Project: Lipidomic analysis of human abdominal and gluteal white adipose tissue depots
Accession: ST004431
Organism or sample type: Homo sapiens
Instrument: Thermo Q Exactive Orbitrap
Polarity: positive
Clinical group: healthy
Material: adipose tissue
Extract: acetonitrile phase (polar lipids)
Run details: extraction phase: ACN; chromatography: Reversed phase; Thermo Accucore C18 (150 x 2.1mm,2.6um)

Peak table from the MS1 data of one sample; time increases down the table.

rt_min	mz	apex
13.15	291.1952	5.8e4
13.15	492.8858	5.6e4
13.20	436.8719	1.4e5
13.20	802.5736	1.3e5
13.20	358.8548	9.2e4
13.20	572.8489	7.6e4
13.20	317.8863	7.4e4
13.20	427.8477	6.2e4
13.24	831.6970	2.3e5
13.24	504.8612	9.9e4
13.24	426.8428	8.6e4
13.24	521.6587	6.3e4
13.24	389.2553	6.0e4
13.29	825.6895	1.5e5
13.33	806.6078	1.1e5
13.33	640.3950	6.4e4
13.37	368.8836	1.9e5
13.37	850.6713	1.2e5
13.37	571.9325	5.7e4
13.42	986.7237	4.8e5
13.42	846.6243	3.5e5
13.42	822.6373	1.2e5
13.42	868.6060	1.0e5
13.42	773.5487	7.5e4
13.47	290.8672	1.0e5
13.47	385.8738	7.3e4
13.47	494.8313	6.9e4
13.47	370.2960	5.2e4
13.51	603.5238	4.1e5
13.51	802.6340	2.6e5
13.51	818.1910	1.7e5
13.51	698.5947	1.6e5
13.51	756.6370	1.4e5
13.56	638.5738	5.1e5
13.56	643.5293	5.0e5
13.56	596.6108	1.9e5
13.56	408.9203	6.6e4
13.56	561.1112	6.1e4
13.56	328.0125	5.3e4
13.60	1108.7751	2.1e5
13.60	662.5737	1.8e5
13.60	972.7379	1.6e5
13.60	772.5451	1.6e5
13.60	762.6566	1.3e5
13.60	1177.2147	1.2e5
13.60	261.0931	5.8e4
13.65	962.7237	2.4e5
13.65	826.6674	1.3e5
13.65	300.2177	5.1e4
13.69	774.5413	3.4e5
13.69	824.6553	1.4e5
13.69	842.5281	1.3e5
13.69	805.6817	8.8e4
13.69	557.4465	5.5e4
13.69	476.3092	5.3e4
13.74	821.6529	4.0e5
13.74	795.6394	2.8e5
13.74	385.2354	7.1e4
13.74	724.9686	7.1e4
13.74	372.0669	7.0e4
13.79	591.4977	2.9e5
13.79	654.5689	1.8e5
13.79	659.5243	1.3e5
13.79	299.0625	1.1e5
13.83	628.5529	4.5e5
13.83	633.5086	3.0e5
13.83	775.6412	2.1e5
13.83	285.2989	5.6e4
13.88	996.3121	5.6e5
13.88	649.4826	8.1e4
13.88	521.6588	6.4e4
13.92	748.6226	2.1e5
13.92	839.6840	8.7e4
13.92	315.2539	6.1e4
13.92	796.6209	6.0e4
13.97	903.6563	3.0e5
13.97	481.4743	2.6e5
13.97	756.5923	2.2e5
13.97	1039.6303	6.4e4
13.97	409.2727	6.0e4
14.01	946.7228	4.9e5
14.01	968.7038	1.6e5
14.01	483.6481	9.9e4
14.01	291.1950	5.5e4
14.06	646.6153	1.9e5
14.06	668.5980	1.5e5
14.06	726.6255	9.8e4
14.06	299.2225	6.3e4
14.06	876.8039	6.3e4
14.06	390.3226	6.0e4
14.10	970.7293	4.1e5
14.10	480.8422	6.3e4
14.10	306.8526	5.7e4
14.15	797.6277	1.6e5
14.15	920.7135	1.5e5
14.15	792.6733	1.2e5
14.15	655.5726	7.4e4
14.15	548.8300	5.6e4
14.20	816.6492	3.3e5
14.20	521.9932	6.5e4
